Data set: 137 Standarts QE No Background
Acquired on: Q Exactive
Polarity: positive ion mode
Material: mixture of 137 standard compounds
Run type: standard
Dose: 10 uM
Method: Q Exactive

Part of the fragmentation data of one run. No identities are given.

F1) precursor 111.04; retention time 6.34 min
78.9993 37
79.0184 30
83.0501 22
87.0046 51
88.0048 999
91.0548 21
93.0144 19
93.0704 130
93.9567 22
97.0098 285

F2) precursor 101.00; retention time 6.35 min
82.0115 69
83.0496 999
87.0021 214
89.0023 119
98.0075 95
101.0035 211

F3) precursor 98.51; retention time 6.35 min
76.9989 96
77.9994 204
79.0218 16
79.0549 31
81.0704 222
86.0041 233
87.0045 999
90.9479 91
95.0091 67
96.0098 59

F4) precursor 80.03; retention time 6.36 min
76.9988 999

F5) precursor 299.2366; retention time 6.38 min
85.0654 333
131.0856 192
147.1168 214
149.1324 197
159.1168 344
161.1324 471
175.1478 211
225.1639 191
281.2260 999
299.2368 452

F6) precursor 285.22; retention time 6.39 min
97.0652 480
123.0806 393
147.1167 113
159.1169 72
173.1325 242
175.1481 780
215.1427 91
227.1800 62
267.2106 336
285.2207 999

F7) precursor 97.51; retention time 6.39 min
76.9985 314
79.0219 48
79.0548 47
86.0039 999
90.9483 37
95.0092 288

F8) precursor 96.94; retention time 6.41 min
79.0548 999
86.0036 317

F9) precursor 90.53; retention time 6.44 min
79.0184 319
84.9463 60
88.0047 999

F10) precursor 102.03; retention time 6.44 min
79.0185 999
83.0104 27
84.0532 83
84.0586 20
88.0006 54
88.0237 278

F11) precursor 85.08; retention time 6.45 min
84.9602 999
85.0289 223
85.0398 51
85.0653 385

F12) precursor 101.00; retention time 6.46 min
77.9968 27
82.0115 128
83.0497 999
86.0042 54
87.0021 132
89.0025 142
96.0071 39
101.0036 166

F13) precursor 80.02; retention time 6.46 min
76.9989 48
80.0210 999

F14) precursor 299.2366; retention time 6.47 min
85.0653 277
147.1168 187
149.1324 211
159.1167 299
161.1324 485
175.1480 228
199.1480 185
225.1636 190
281.2260 999
299.2364 416

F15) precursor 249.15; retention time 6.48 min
105.0704 272
145.1012 623
161.0961 994
163.1117 276
173.0961 861
189.1276 373
191.1061 971
203.1432 326
231.1378 571
249.1480 999

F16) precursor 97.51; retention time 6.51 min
76.9987 583
79.0218 130
79.0550 31
86.0036 999
95.0091 305

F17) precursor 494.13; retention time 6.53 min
85.0288 52
145.0496 35
224.0868 81
266.1337 999
267.1419 67
280.1486 32
336.0706 31
369.1367 150
411.1836 706
494.1283 86

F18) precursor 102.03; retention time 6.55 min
79.0185 999
84.0531 34
87.9954 15
88.0003 51
88.0237 356

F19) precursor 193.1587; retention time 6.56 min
93.0703 146
107.0858 180
109.0651 482
109.1014 126
119.0857 165
123.1170 197
133.1012 185
135.1168 321
175.1480 504
193.1586 999

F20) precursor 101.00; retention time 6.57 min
82.0115 110
83.0497 999
86.0041 43
87.0019 175
88.9972 31
89.0025 113
101.0039 64

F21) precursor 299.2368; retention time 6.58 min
85.0653 337
131.0855 206
149.1323 216
159.1167 304
161.1324 465
175.1479 233
199.1483 210
211.1484 186
281.2261 999
299.2350 430

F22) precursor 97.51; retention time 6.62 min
76.9988 529
79.0218 57
79.0548 53
86.0039 999
95.0091 239

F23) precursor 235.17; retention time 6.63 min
179.1065 198
217.1951 9
220.0949 21
235.1690 999

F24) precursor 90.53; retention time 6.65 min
79.0184 380
84.9463 45
87.0046 44
88.0047 999

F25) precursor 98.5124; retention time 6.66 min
76.9989 114
77.9993 237
79.0218 24
79.0547 49
81.0704 268
86.0040 299
87.0045 999
90.9481 89
95.0092 86
96.0096 66

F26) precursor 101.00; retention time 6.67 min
82.0115 67
83.0497 999
86.0042 40
87.0022 56
89.0023 40
98.0074 47
101.0033 65

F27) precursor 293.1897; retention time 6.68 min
91.0546 87
105.0701 128
119.0857 102
121.0651 155
133.1011 320
147.0803 999
161.0962 120
171.0801 196
173.0960 787
293.1896 356

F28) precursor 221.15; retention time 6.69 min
93.0703 25
105.0703 34
107.0860 32
135.1165 31
145.1012 121
161.0960 29
163.1116 999
191.0574 27
203.1427 37
221.1532 139

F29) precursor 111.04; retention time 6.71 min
77.8817 20
83.0857 32
87.0043 25
88.0047 999
91.0547 36
93.0703 120
97.0099 450

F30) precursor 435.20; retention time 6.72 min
101.0237 235
129.0542 42
163.1120 290
169.0471 431
241.0489 59
261.1204 35
261.1459 999
288.0260 35
378.9482 35
389.1924 39
